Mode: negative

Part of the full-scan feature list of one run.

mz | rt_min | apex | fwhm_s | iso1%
102.950 | 4.36 | 1.8e1 | 12 | -
206.972 | 4.36 | 1.2e1 | 5 | -
162.985 | 4.36 | 1.0e1 | 6 | -
179.060 | 4.39 | 1.9e1 | 4 | -
565.071 | 4.39 | 1.0e1 | 5 | -
128.923 | 4.39 | 3.7e0 | 5 | -
134.985 | 4.40 | 6.1e0 | 3 | -
210.948 | 4.40 | 4.1e0 | 4 | -
178.975 | 4.41 | 9.1e0 | 5 | -
754.235 | 4.42 | 8.1e0 | 3 | -
359.149 | 4.43 | 3.4e1 | 4 | -
118.997 | 4.43 | 7.5e0 | 11 | -
190.927 | 4.43 | 7.1e0 | 5 | -
609.167 | 4.44 | 6.1e0 | 4 | -
427.202 | 4.45 | 1.6e1 | 3 | -
100.932 | 4.45 | 8.1e0 | 4 | -
117.935 | 4.45 | 6.1e0 | 5 | -
777.264 | 4.46 | 2.3e1 | 4 | -
134.989 | 4.46 | 8.5e0 | 4 | -
633.256 | 4.47 | 1.7e1 | 5 | -
866.234 | 4.48 | 1.0e1 | 4 | -
162.989 | 4.48 | 8.1e0 | 4 | -
116.929 | 4.50 | 3.3e1 | 10 | -
358.031 | 4.51 | 3.0e1 | 4 | -
989.295 | 4.51 | 6.1e0 | 4 | -
529.983 | 4.52 | 3.6e1 | 4 | -
152.898 | 4.52 | 3.5e1 | 4 | -
283.999 | 4.52 | 3.3e1 | 3 | -
1013.070 | 4.52 | 2.8e1 | 3 | -
519.042 | 4.52 | 2.1e1 | 3 | -
226.878 | 4.52 | 2.0e1 | 3 | -
195.978 | 4.52 | 1.7e1 | 4 | -
494.079 | 4.52 | 7.1e0 | 5 | -
532.988 | 4.52 | 3.8e1 | 5 | -
385.153 | 4.52 | 3.4e1 | 3 | -
493.066 | 4.52 | 3.3e1 | 4 | -
285.008 | 4.52 | 2.4e1 | 4 | -
248.853 | 4.52 | 2.4e1 | 2 | -
229.018 | 4.52 | 6.1e0 | 6 | -
135.973 | 4.53 | 1.0e1 | 4 | -
103.916 | 4.53 | 8.4e0 | 6 | -
739.219 | 4.55 | 2.2e1 | 4 | -
581.181 | 4.58 | 2.6e1 | 4 | -
777.260 | 4.60 | 1.5e1 | 7 | -
728.044 | 4.61 | 2.0e1 | 4 | -
731.043 | 4.61 | 7.1e0 | 5 | -
747.988 | 4.61 | 5.7e0 | 6 | -
693.122 | 4.62 | 3.0e1 | 3 | -
613.143 | 4.62 | 3.0e1 | 4 | -
680.087 | 4.62 | 2.5e1 | 3 | -
631.075 | 4.62 | 2.4e1 | 4 | -
695.110 | 4.62 | 2.1e1 | 5 | -
674.068 | 4.62 | 2.1e1 | 3 | -
861.319 | 4.62 | 1.8e1 | 4 | -
103.921 | 4.62 | 1.3e1 | 4 | -
710.105 | 4.63 | 8.1e0 | 4 | -
666.053 | 4.63 | 2.3e1 | 3 | -
667.060 | 4.63 | 1.6e1 | 4 | -
115.926 | 4.63 | 1.4e1 | 5 | -
117.927 | 4.63 | 8.0e0 | 2 | -
134.990 | 4.64 | 1.2e1 | 9 | -
162.986 | 4.64 | 9.1e0 | 3 | -
796.284 | 4.64 | 8.1e0 | 6 | -
153.096 | 4.65 | 9.9e0 | 4 | -
593.166 | 4.66 | 1.3e1 | 4 | -
853.246 | 4.66 | 1.1e1 | 4 | -
482.075 | 4.66 | 8.1e0 | 4 | -
618.117 | 4.67 | 3.1e1 | 3 | -
747.294 | 4.67 | 8.1e0 | 6 | -
537.164 | 4.68 | 1.3e1 | 4 | -
656.203 | 4.68 | 9.1e0 | 5 | -
145.935 | 4.68 | 5.4e0 | 3 | -
118.992 | 4.68 | 9.3e0 | 3 | -
100.935 | 4.68 | 6.8e0 | 6 | -
102.951 | 4.69 | 2.1e1 | 12 | -
777.276 | 4.69 | 1.3e1 | 4 | -
785.309 | 4.69 | 8.7e0 | 4 | -
478.074 | 4.70 | 1.4e1 | 4 | -
510.198 | 4.71 | 2.4e1 | 4 | -
835.203 | 4.72 | 1.2e1 | 3 | -
183.018 | 4.73 | 1.7e1 | 7 | -
861.268 | 4.73 | 4.1e0 | 3 | -
161.044 | 4.74 | 1.4e1 | 3 | -
162.984 | 4.76 | 6.9e0 | 7 | -
586.200 | 4.77 | 1.5e1 | 3 | -
103.922 | 4.77 | 1.0e1 | 5 | -
919.312 | 4.78 | 6.1e0 | 5 | -
595.213 | 4.79 | 2.5e1 | 3 | -
539.355 | 4.79 | 1.4e1 | 3 | -
665.008 | 4.79 | 1.1e1 | 3 | -
587.086 | 4.79 | 6.1e0 | 5 | -
518.072 | 4.79 | 3.8e1 | 3 | -
519.075 | 4.79 | 3.7e1 | 3 | -
554.039 | 4.79 | 1.6e1 | 4 | -
102.949 | 4.79 | 1.6e1 | 8 | -
924.190 | 4.80 | 3.6e1 | 2 | -
101.026 | 4.80 | 3.2e1 | 3 | -
455.116 | 4.80 | 2.6e1 | 3 | -
569.038 | 4.80 | 2.2e1 | 4 | -
419.138 | 4.80 | 1.1e1 | 3 | -
